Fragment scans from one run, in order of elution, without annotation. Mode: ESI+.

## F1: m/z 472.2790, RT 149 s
mass/charge, rel. int.
181.0486, 60
187.9767, 65
246.1072, 59
251.1057, 56
283.1447, 64
322.0709, 64
406.0356, 64
425.4873, 74
455.2412, 100
472.2758, 70

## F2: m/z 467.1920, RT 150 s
mass/charge, rel. int.
167.0702, 24
203.0987, 21
209.0810, 21
287.1466, 24
307.0609, 23
347.1409, 20
356.1794, 21
358.0409, 23
465.1292, 23
467.1902, 100

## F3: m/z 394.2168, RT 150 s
mass/charge, rel. int.
118.9345, 42
167.0293, 37
218.0870, 39
325.2288, 36
332.2380, 39
363.2411, 32
369.1782, 29
386.4641, 35
392.6740, 47
394.2131, 100

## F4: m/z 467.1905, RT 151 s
mass/charge, rel. int.
120.0766, 18
135.0883, 19
143.9946, 16
269.1414, 19
272.0746, 19
325.1534, 16
336.0956, 22
375.1633, 20
456.1853, 23
467.1876, 100

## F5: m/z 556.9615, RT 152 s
mass/charge, rel. int.
180.1581, 98
217.0780, 81
225.0878, 90
241.0788, 88
269.1218, 88
283.1508, 78
302.1047, 78
468.1815, 88
517.2203, 80
550.9550, 100

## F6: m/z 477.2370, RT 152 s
mass/charge, rel. int.
97.0664, 100
146.0629, 84
181.0059, 82
249.0696, 80
275.1425, 78
309.1987, 91
346.1775, 80
366.1027, 87
387.1881, 89
475.2931, 80

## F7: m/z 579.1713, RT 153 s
mass/charge, rel. int.
151.0302, 81
166.0584, 74
265.1665, 100
277.1399, 81
289.0556, 100
369.2047, 91
391.8224, 83
437.0921, 90
507.1005, 78
573.2422, 97

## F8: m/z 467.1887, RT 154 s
mass/charge, rel. int.
98.9795, 21
181.0486, 22
277.0504, 23
283.1487, 21
301.1610, 19
303.0427, 18
356.6901, 20
360.8969, 23
403.1375, 19
467.1828, 100

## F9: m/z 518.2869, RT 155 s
mass/charge, rel. int.
129.1050, 75
193.0832, 80
205.0460, 75
243.1317, 91
249.1355, 78
259.1443, 81
265.1534, 98
439.4960, 89
469.2022, 100
509.7209, 83

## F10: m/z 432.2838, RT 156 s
mass/charge, rel. int.
177.1072, 50
190.0928, 27
298.0333, 22
303.1050, 29
399.2392, 24
415.2492, 100
416.2668, 25
429.2103, 24
430.1607, 31
432.2795, 40

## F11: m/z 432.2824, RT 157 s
mass/charge, rel. int.
133.0858, 13
149.9852, 14
153.0669, 16
176.8002, 14
190.0507, 13
223.1511, 14
387.2310, 14
398.6868, 17
415.2553, 100
432.2780, 44

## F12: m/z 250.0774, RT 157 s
mass/charge, rel. int.
107.0468, 35
139.8363, 39
145.0952, 29
159.0106, 38
184.0520, 45
191.1025, 32
193.0639, 35
201.0307, 46
222.7678, 32
250.0808, 100

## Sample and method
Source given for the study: Homo sapiens
Acquired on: maXis
Study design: Skin swabs from many body sites of two healthy volunteers were analysed by LC-MS/MS to map the molecular composition of the skin surface in 3D. Beauty products used by the subjects and blanks are also included.
Project: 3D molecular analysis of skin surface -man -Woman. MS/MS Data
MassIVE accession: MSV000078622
